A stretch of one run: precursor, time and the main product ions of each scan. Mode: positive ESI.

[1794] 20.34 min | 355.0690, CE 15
intense [>30%] at m/z 266.9983	341.0176	339.1895	298.2869	222.9396	298.2756	181.1357	256.2486	340.1900	146.0708.

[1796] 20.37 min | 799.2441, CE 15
intense [>30%] at m/z 776.8776	601.3539	386.3270	386.7036	522.9327	546.5850	591.0314	337.9164	752.4023	543.2204.

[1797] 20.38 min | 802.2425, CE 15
intense [>30%] at m/z 758.1394	253.1417	683.3948	778.1209	774.3819	383.2599	415.4175	686.5292	771.1251	394.7969.

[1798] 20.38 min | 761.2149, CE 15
intense [>30%] at m/z 281.0509	282.0513	283.0483.
moderate [5-30%] at m/z 343.0167	341.0144	221.0836	342.0153	355.0694	431.0855	222.0859.

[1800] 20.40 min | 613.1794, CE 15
intense [>30%] at m/z 355.0686	221.0867	281.0505	268.9963	356.0710	357.0682	283.0474	282.0482	150.0461	358.0688.

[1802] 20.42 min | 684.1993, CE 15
intense [>30%] at m/z 341.0169	429.0873	221.0841	355.0687	281.0502.
moderate [5-30%] at m/z 207.0329	342.0178	266.9979	430.0860	147.0652.

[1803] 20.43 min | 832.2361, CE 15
intense [>30%] at m/z 355.0686	281.0510	221.0841	341.0164.
moderate [5-30%] at m/z 266.9987	356.0681	282.0519	357.0666	147.0661	207.0321.

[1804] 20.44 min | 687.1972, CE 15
intense [>30%] at m/z 343.0154	342.0169	431.0835	341.0191	147.0650.
moderate [5-30%] at m/z 357.0685	207.0323	511.5535	268.9973	221.0807.

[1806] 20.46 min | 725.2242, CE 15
intense [>30%] at m/z 615.5551	588.8561	426.9916	552.5297	281.0519	355.0728	283.0437	396.3817	670.2064	285.2469.

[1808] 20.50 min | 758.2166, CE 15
intense [>30%] at m/z 281.0508	341.0163.
moderate [5-30%] at m/z 221.0852	282.0523	415.0353	355.0682	147.0656	207.0321	266.9980	503.1043.

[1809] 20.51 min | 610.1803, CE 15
intense [>30%] at m/z 355.0689	266.9991	281.0502	221.0845	356.0684	357.0679.
moderate [5-30%] at m/z 400.9833	147.0660	282.0518	267.9982.

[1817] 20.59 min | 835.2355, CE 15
intense [>30%] at m/z 355.0706	357.0660	356.0673	207.0322	147.0673	281.0518	221.0815	282.0521	266.9963	343.0159.

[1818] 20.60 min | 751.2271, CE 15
intense [>30%] at m/z 385.4282.
moderate [5-30%] at m/z 751.2335	432.1873	376.7473	253.1523	676.1432	744.9633	474.3744	521.9905	153.0907.

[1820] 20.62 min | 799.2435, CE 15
intense [>30%] at m/z 610.6187	129.0427	410.8087.
moderate [5-30%] at m/z 669.1279	536.6797	794.8101	341.8120	691.9843	551.8078	726.0127.

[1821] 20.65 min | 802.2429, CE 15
intense [>30%] at m/z 665.4192	658.1068	547.4636	800.5940	124.9985	227.2036	539.1249	795.4553	457.4132	663.4406.

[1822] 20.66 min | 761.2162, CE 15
intense [>30%] at m/z 281.0518	282.0495	283.0455	221.0849	761.2241	341.0199	281.0452	431.0826	343.0165	342.0188.

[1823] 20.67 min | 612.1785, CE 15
intense [>30%] at m/z 357.0658	355.0672	266.9965	267.9996	281.0544	281.0491	356.0660	402.9767	356.0720.
moderate [5-30%] at m/z 223.0798.

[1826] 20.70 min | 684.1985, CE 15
intense [>30%] at m/z 341.0167	429.0859	221.0847	342.0158	355.0677	207.0318	281.0493	266.9986.
moderate [5-30%] at m/z 343.0163	431.0850.

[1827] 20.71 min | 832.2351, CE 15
intense [>30%] at m/z 355.0702	281.0505	221.0837	356.0702.
moderate [5-30%] at m/z 341.0168	266.9989	147.0661	357.0651	832.2374	207.0330.

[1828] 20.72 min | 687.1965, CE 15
intense [>30%] at m/z 343.0154	431.0849	342.0179	341.0167	207.0331	283.0491	147.0661.
moderate [5-30%] at m/z 429.0854	221.0853	357.0712.

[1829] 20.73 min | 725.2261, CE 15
intense [>30%] at m/z 105.0686	213.1161	281.0516	579.5330	453.3510	234.2219	425.3350	268.2560	342.0279	483.3606.

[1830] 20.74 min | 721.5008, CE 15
intense [>30%] at m/z 135.0427	101.0976	227.1620	647.4621	112.8956	450.3619	403.1064	265.0265	277.2140	632.2178.

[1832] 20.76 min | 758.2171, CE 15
intense [>30%] at m/z 281.0506	341.0167	221.0836.
moderate [5-30%] at m/z 282.0513	415.0345	147.0662	429.0861	326.9635	207.0328	355.0700.

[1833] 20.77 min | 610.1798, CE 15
intense [>30%] at m/z 355.0681	266.9977	281.0498	356.0680	221.0839.
moderate [5-30%] at m/z 267.9986	400.9849	147.0652	357.0660	268.9948.

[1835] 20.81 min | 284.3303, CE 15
intense [>30%] at m/z 284.3308	250.9689.
moderate [5-30%] at m/z 226.9493	266.9981	213.7873	267.9964	240.2319	267.0181	254.9238	268.9831.

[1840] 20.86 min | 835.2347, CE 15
intense [>30%] at m/z 357.0663	355.0684	281.0496	356.0690	221.0853	358.0703	341.0187.
moderate [5-30%] at m/z 282.0520	430.0883	147.0645.

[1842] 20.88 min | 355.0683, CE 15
intense [>30%] at m/z 267.0010	222.9373	109.1042	327.0009	339.1818	212.0390	158.0932	343.9911.
moderate [5-30%] at m/z 340.1933	297.2796.

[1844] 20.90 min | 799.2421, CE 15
intense [>30%] at m/z 452.9353	221.9969	403.4092.
moderate [5-30%] at m/z 485.7659	519.4268	414.2782	391.3373	708.5059	312.0416	339.9294.

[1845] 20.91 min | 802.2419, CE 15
intense [>30%] at m/z 709.6204	717.1525	551.5017	553.4383	596.5724	680.7446	254.0032	512.4731	767.5629	634.4233.

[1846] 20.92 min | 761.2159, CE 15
intense [>30%] at m/z 283.0466	281.0508	282.0499	147.0666	341.0182	343.0155	221.0847.
moderate [5-30%] at m/z 431.0879	342.0163	284.0482.

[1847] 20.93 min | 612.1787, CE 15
intense [>30%] at m/z 357.0681	355.0687	356.0690	266.9984	281.0470	221.0833	267.9966	268.9932.
moderate [5-30%] at m/z 222.0846	283.0410.

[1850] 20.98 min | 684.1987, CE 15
intense [>30%] at m/z 341.0168	429.0857	207.0321	355.0680.
moderate [5-30%] at m/z 342.0175	221.0841	266.9982	281.0502	343.0132	430.0869.

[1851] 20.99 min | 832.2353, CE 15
intense [>30%] at m/z 355.0690	281.0497	221.0830	341.0161	266.9977	356.0690.
moderate [5-30%] at m/z 147.0656	282.0516	207.0322	357.0622.

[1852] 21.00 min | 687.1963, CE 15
intense [>30%] at m/z 343.0143	341.0157	221.0836	207.0332	431.0919	357.0642	429.0878	147.0659	344.0125	432.0847.

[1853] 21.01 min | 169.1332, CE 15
intense [>30%] at m/z 153.0881	124.1104	101.0679	131.8409.

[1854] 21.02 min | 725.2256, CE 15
intense [>30%] at m/z 213.1146	557.1873	610.6640	386.2962	686.4410	567.2760	707.6864	205.1961	499.0938	441.6778.

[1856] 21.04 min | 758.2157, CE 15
intense [>30%] at m/z 281.0501	341.0166.
moderate [5-30%] at m/z 221.0840	282.0529	503.1032	147.0655	758.2197	207.0331	355.0695	429.0877.

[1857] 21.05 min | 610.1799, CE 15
intense [>30%] at m/z 355.0682	266.9978	221.0833	281.0485.
moderate [5-30%] at m/z 356.0681	357.0645	400.9835	147.0655	326.9650	520.3716.

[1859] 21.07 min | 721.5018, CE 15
intense [>30%] at m/z 309.1340	457.1960	114.8921	496.3968	660.5964	105.0340	227.1984	145.1015	610.4553	703.7384.

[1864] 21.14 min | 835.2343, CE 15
intense [>30%] at m/z 356.0680	355.0684	281.0489	357.0653	282.0511	268.9970	358.0684	147.0662	266.9995	326.9673.

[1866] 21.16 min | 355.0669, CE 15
intense [>30%] at m/z 266.9975	341.0142	324.9865	250.0698.
moderate [5-30%] at m/z 161.1331	337.2602	200.1465	138.1010	286.0075	162.1320.

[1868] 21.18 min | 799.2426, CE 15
intense [>30%] at m/z 572.4448.
moderate [5-30%] at m/z 644.6121	792.8314	155.1814	696.5331	184.0743	240.2954	139.1121	571.3047	211.1146.

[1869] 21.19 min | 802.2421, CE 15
intense [>30%] at m/z 514.9247	357.8941	143.1022.
moderate [5-30%] at m/z 577.5919	175.1700	512.2606	774.6611	157.0990	525.9489	741.3817.

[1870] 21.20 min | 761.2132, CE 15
intense [>30%] at m/z 281.0494	282.0502	283.0518	283.0446	147.0653	284.0478	341.0146	207.0320.
moderate [5-30%] at m/z 222.0839	221.0838.

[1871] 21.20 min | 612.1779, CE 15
intense [>30%] at m/z 266.9981	356.0717	357.0722	355.0685	221.0856	222.0856.
moderate [5-30%] at m/z 357.0641	147.0663	268.9964	267.9982.

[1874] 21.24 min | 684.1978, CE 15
intense [>30%] at m/z 341.0162	429.0866	221.0839	355.0685	342.0180.
moderate [5-30%] at m/z 266.9990	207.0322	281.0500	343.0128	430.0876.

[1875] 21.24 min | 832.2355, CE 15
intense [>30%] at m/z 355.0691	281.0508	221.0837	356.0692	266.9980.
moderate [5-30%] at m/z 341.0166	282.0521	147.0667	207.0328	429.0862.

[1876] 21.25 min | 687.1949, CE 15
intense [>30%] at m/z 343.0122	431.0859	341.0159	342.0156	207.0323	577.6501	268.9969	266.9980	167.1740	430.0881.

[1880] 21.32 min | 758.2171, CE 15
intense [>30%] at m/z 281.0502	341.0171	282.0504.
moderate [5-30%] at m/z 147.0659	415.0350	207.0318	355.0690	221.0839	758.2166	429.0861.

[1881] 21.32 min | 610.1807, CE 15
intense [>30%] at m/z 355.0686	266.9982	221.0833	281.0490	356.0712.
moderate [5-30%] at m/z 357.0682	267.9980	400.9846	282.0505	147.0657.

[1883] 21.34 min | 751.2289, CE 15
intense [>30%] at m/z 616.6495	474.3799	283.2651	509.4205	658.4525	576.1388	507.4423	577.5099	638.6100	155.1257.

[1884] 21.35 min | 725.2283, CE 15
intense [>30%] at m/z 131.0734	246.7825	475.0074	690.6851	594.3343	679.4609	256.2397	281.0478	329.3067	562.4205.

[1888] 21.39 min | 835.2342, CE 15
intense [>30%] at m/z 357.0663	355.0683	281.0507	221.0855	283.0506	356.0660.
moderate [5-30%] at m/z 147.0659	341.0156	356.0764	282.0513.

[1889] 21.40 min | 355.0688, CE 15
intense [>30%] at m/z 276.2347.
moderate [5-30%] at m/z 332.1913	250.9679	340.1931	266.9987	175.0178	324.9857	158.0748	297.2960	247.2066.

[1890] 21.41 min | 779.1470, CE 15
intense [>30%] at m/z 779.1431	677.4238.
moderate [5-30%] at m/z 405.7761	710.2903	107.0840	509.4350	273.1842	489.6520	366.8194	568.5223.

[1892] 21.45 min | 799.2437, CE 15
intense [>30%] at m/z 623.8752	445.0353	108.0540	430.8537	670.8674	175.8584	775.2271	112.8990	377.9090	455.3850.

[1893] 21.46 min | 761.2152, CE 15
intense [>30%] at m/z 281.0504	283.0475	282.0515	341.0174	147.0654	343.0177	342.0182.
moderate [5-30%] at m/z 221.0864	282.0462	207.0301.

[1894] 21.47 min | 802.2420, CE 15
intense [>30%] at m/z 202.1365	604.5678	142.1325	154.1219	742.0757	449.7918	573.4904	270.2470	488.4879	364.3858.

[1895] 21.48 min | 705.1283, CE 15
intense [>30%] at m/z 705.1251.
moderate [5-30%] at m/z 415.2839	672.5641	310.3122	112.8974	297.0819	344.2585	501.1500	352.3671	435.4899.

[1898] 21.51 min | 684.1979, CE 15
intense [>30%] at m/z 341.0172	429.0876	221.0840	355.0677	266.9985	281.0499	207.0317.
moderate [5-30%] at m/z 342.0165	430.0863	343.0135.

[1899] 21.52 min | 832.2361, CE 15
intense [>30%] at m/z 355.0693	281.0507	221.0842	356.0700	266.9972.
moderate [5-30%] at m/z 341.0164	207.0319	357.0657	147.0649	415.0370.

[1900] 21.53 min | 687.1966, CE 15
intense [>30%] at m/z 343.0124	341.0166	221.0844	355.0701	342.0153	432.0793	147.0641.
moderate [5-30%] at m/z 342.0224	431.0923	266.9986.

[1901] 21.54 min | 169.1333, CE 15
intense [>30%] at m/z 156.5029	142.6192	169.1372.

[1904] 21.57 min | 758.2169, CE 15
intense [>30%] at m/z 281.0500	341.0168	221.0838.
moderate [5-30%] at m/z 147.0663	282.0512	207.0312	429.0872	342.0161	355.0688	283.0499.

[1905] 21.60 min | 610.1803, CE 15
intense [>30%] at m/z 355.0683	221.0842	281.0504	267.0004	356.0716	357.0656.
moderate [5-30%] at m/z 266.9954	147.0656	282.0504	400.9780.

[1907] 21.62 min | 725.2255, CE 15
intense [>30%] at m/z 522.3829	296.3027	686.3732	175.0571	123.1184	217.1720	644.4949	302.9517	114.1020	207.0381.

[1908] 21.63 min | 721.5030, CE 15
intense [>30%] at m/z 147.0674	107.0862	458.7165	579.3371	340.7025	453.3512	543.2817	721.5091	370.7575	112.8953.

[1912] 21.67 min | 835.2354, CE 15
intense [>30%] at m/z 281.0498	357.0705	221.0836	355.0671	835.2357	356.0735	356.0643	283.0469	355.0749.
moderate [5-30%] at m/z 267.0008.

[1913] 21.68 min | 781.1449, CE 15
intense [>30%] at m/z 781.1483	524.4696	523.4708.
moderate [5-30%] at m/z 536.4756	544.2070	510.4542	227.1987	531.7587	694.4762	753.9236.

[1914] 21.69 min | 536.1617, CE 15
intense [>30%] at m/z 281.0516	451.5101.
moderate [5-30%] at m/z 282.0520	147.0655	326.9667	283.0488	265.0226	207.0308	221.0840	284.0507.

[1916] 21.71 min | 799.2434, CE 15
intense [>30%] at m/z 740.1113	768.1439	782.1986	610.4067	618.3579	749.1754	205.8390	678.5228	541.0556	559.8301.

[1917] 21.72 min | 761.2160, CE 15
intense [>30%] at m/z 281.0501	283.0495	282.0501	221.0842	147.0657	341.0187	357.0638.
moderate [5-30%] at m/z 328.9659	761.2142	343.0118.

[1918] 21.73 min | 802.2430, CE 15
intense [>30%] at m/z 370.7639	284.3303	522.9646	786.5072	706.8969	676.2964	666.4197	403.2104	284.9167	350.8228.

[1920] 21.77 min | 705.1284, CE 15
intense [>30%] at m/z 705.1316.
moderate [5-30%] at m/z 283.2648	484.9442	355.0673	305.0596	630.5095	590.8056	629.1409	380.2881	541.3331.

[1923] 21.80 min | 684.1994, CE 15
intense [>30%] at m/z 341.0165	429.0863	207.0325	221.0834	355.0681	342.0182	266.9982.
moderate [5-30%] at m/z 281.0506	147.0661	430.0870.

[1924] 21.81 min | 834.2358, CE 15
intense [>30%] at m/z 355.0681	356.0699	281.0522	221.0843	357.0648	341.0174	282.0490.
moderate [5-30%] at m/z 266.9984	283.0509	834.2479.

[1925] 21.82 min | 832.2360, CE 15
intense [>30%] at m/z 355.0699	281.0511	221.0840.
moderate [5-30%] at m/z 356.0682	266.9985	341.0179	400.9827	147.0656	832.2390	207.0321.

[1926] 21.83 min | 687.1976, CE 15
intense [>30%] at m/z 343.0135	341.0182	221.0840	430.0897.
moderate [5-30%] at m/z 431.0897	207.0322	357.0688	268.9982	147.0648	281.0518.

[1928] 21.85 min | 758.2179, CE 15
intense [>30%] at m/z 281.0504	341.0167	221.0837.
moderate [5-30%] at m/z 147.0660	282.0505	415.0338	207.0319	283.0482	355.0697	342.0166.

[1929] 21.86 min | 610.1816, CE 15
intense [>30%] at m/z 355.0689	266.9976	281.0510.
moderate [5-30%] at m/z 221.0838	147.0663	357.0699	356.0677	400.9850	267.9992	356.0770.

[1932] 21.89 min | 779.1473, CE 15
intense [>30%] at m/z 779.1454.
moderate [5-30%] at m/z 329.2748	535.4763	352.7945	112.8954	525.3599	174.9930	292.2320	507.4281.
faint [<5%] at m/z 537.4802.

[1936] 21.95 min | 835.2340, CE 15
intense [>30%] at m/z 355.0704	282.0510	221.0849	357.0638	281.0497	283.0471	356.0700	835.2397	357.0713	358.0664.

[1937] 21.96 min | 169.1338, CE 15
intense [>30%] at m/z 169.1355	136.1018	117.0003	165.0407.
moderate [5-30%] at m/z 145.1037	151.1250.

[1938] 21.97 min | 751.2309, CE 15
intense [>30%] at m/z 729.8083	181.1750	114.8923	498.2479	751.2236	112.8972	312.8414	722.6362	413.1287.
moderate [5-30%] at m/z 579.5445.

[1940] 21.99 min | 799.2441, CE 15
intense [>30%] at m/z 192.8363	587.3607	343.0113	780.4888	323.8265	782.9260	692.7079	338.2797	147.1524	793.1394.

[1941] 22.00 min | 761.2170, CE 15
intense [>30%] at m/z 281.0509	283.0481	385.1976	221.0836	343.0137	282.0545	147.0657	223.0817.
moderate [5-30%] at m/z 342.0189	431.0824.

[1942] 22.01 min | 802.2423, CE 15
intense [>30%] at m/z 673.6187	724.3417	534.9575	402.7588	478.0016	584.0624	701.2391	667.0980	105.9574	378.8952.

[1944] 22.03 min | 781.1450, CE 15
intense [>30%] at m/z 781.1412	299.1837.
moderate [5-30%] at m/z 429.3716	239.1992	489.2890	562.1668	153.1143	713.7920	114.8927	565.7637.

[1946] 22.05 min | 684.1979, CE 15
intense [>30%] at m/z 341.0167	429.0873	342.0183	355.0679	207.0320.
moderate [5-30%] at m/z 221.0840	281.0490	147.0662	267.0001	343.0151.

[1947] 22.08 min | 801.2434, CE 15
intense [>30%] at m/z 176.8722	644.4920	281.2109	487.4178	297.2986	302.7423	259.1825	125.0953	299.2008	622.8193.

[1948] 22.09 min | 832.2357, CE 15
intense [>30%] at m/z 355.0687	281.0498	221.0834	356.0690.
moderate [5-30%] at m/z 832.2343	267.0009	282.0506	147.0657	207.0319	341.0182.

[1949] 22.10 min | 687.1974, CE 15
intense [>30%] at m/z 343.0141	431.0843	342.0169	221.0847	429.0893	341.0156	432.0847	223.0802	207.0326.
moderate [5-30%] at m/z 357.0650.

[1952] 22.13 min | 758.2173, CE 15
intense [>30%] at m/z 281.0509	341.0171	282.0515.
moderate [5-30%] at m/z 221.0844	147.0658	207.0321	326.9650	415.0344	342.0188	355.0686.

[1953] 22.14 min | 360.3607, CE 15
intense [>30%] at m/z 360.3636	268.2975	268.3054	269.3014.
moderate [5-30%] at m/z 119.0856	240.2733	197.1556	306.1819	278.2238	235.1636.

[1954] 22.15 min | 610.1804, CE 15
intense [>30%] at m/z 355.0687	266.9981	281.0503	221.0842	356.0713.
moderate [5-30%] at m/z 147.0676	267.9983	357.0662	326.9643	222.0842.

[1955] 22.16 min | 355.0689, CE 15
intense [>30%] at m/z 266.9992	250.9698	294.2347	268.9777	103.0733.
moderate [5-30%] at m/z 324.9826	344.9685	339.1797	341.0149	340.1793.

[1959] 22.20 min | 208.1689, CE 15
intense [>30%] at m/z 208.1696	192.1373	178.1222	193.1441.
moderate [5-30%] at m/z 176.1063	162.0911	177.1156	163.0980	165.1152	176.1105.

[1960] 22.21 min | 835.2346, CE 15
intense [>30%] at m/z 355.0677	281.0493	283.0486	357.0652	356.0688	221.0867	357.0708	267.0004	282.0504	358.0688.

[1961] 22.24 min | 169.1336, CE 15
intense [>30%] at m/z 169.1342	153.0938	102.0482	154.0905.

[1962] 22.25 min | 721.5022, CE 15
intense [>30%] at m/z 227.1993	391.2256	173.1548	644.4675	220.9086	302.7564	161.1167	705.4769	346.7247	255.2293.

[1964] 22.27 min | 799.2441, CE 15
intense [>30%] at m/z 685.8239	351.0435	442.5350	647.8548	279.2352	732.1219	300.0221	438.2447	764.5826	277.8185.

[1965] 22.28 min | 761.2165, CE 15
intense [>30%] at m/z 283.0481	281.0494	282.0500	341.0154	221.0856	343.0155	342.0217	147.0668	207.0305.
moderate [5-30%] at m/z 417.0313.

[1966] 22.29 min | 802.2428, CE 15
intense [>30%] at m/z 117.0713	799.7966	366.2376	210.1452	371.7705	621.5214	583.5032	335.2433	567.4858	481.1797.

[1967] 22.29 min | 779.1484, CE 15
intense [>30%] at m/z 779.1482.
moderate [5-30%] at m/z 705.2640	516.3282	730.7755	547.4803	468.5735	524.5250	283.0551	721.3577	555.1367.

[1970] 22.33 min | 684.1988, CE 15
intense [>30%] at m/z 341.0165	429.0876	221.0845	207.0316	355.0690	266.9984.
moderate [5-30%] at m/z 342.0168	281.0505	147.0656	343.0151.

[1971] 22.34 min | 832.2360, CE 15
intense [>30%] at m/z 355.0695	281.0508	356.0677	221.0842.
moderate [5-30%] at m/z 266.9995	341.0168	282.0500	357.0681	207.0298	147.0664.

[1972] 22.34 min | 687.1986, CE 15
intense [>30%] at m/z 342.0173	207.0308	343.0167	223.0824	341.0191	431.0822	344.0172	432.0870	283.0476	356.0711.

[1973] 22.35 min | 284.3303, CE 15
intense [>30%] at m/z 284.3269.
moderate [5-30%] at m/z 240.2366	267.0012	182.0080	252.9493	184.1668	213.0922	250.9718	269.9766	269.9915.

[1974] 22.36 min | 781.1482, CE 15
intense [>30%] at m/z 781.1382	781.1562.
moderate [5-30%] at m/z 523.4617	145.1123	278.1432	337.2201	495.4368	519.1581	590.9517	266.9964.

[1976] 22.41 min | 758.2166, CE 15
intense [>30%] at m/z 281.0505	341.0173	221.0840.
moderate [5-30%] at m/z 282.0514	207.0317	147.0650	429.0866	326.9645	266.9979	222.0867.

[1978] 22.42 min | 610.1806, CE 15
intense [>30%] at m/z 355.0670	281.0503	266.9972	221.0834	356.0692.
moderate [5-30%] at m/z 147.0643	268.0000	357.0642	400.9830	268.9946.

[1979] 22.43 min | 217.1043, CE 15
intense [>30%] at m/z 108.0826	135.0822	157.0862	175.0727	189.1331	179.0032	116.0487	217.1029	115.0534	146.0830.

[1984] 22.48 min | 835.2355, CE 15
intense [>30%] at m/z 355.0686	357.0676	356.0675	281.0493	283.0500	221.0818	282.0492	147.0635.
moderate [5-30%] at m/z 343.0141	266.9969.

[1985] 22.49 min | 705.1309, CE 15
intense [>30%] at m/z 705.1337.
moderate [5-30%] at m/z 618.2467	614.9285	647.5364	429.4788	673.6688	378.1766	654.2128	281.0500	510.1884.

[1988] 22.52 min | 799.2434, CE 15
intense [>30%] at m/z 373.8375	560.0956	180.1073	459.4888	301.9174	551.5714	781.8179	593.6572	690.1025	516.4701.

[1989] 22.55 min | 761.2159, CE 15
intense [>30%] at m/z 281.0500	283.0486	282.0499	147.0651	343.0127.
moderate [5-30%] at m/z 284.0518	149.0455	207.0332	343.0190	341.0179.

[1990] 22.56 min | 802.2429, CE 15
intense [>30%] at m/z 572.5253	114.8943	184.0740	311.2570	214.8360	673.1586	176.8722	642.0981	456.7152	491.0545.

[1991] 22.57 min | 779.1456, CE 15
intense [>30%] at m/z 779.1533	779.1399.
moderate [5-30%] at m/z 509.4578	754.7175	553.5063	688.6885	523.4625	756.3753	114.8918	620.0629.

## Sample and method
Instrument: Waters SYNAPT G2-S
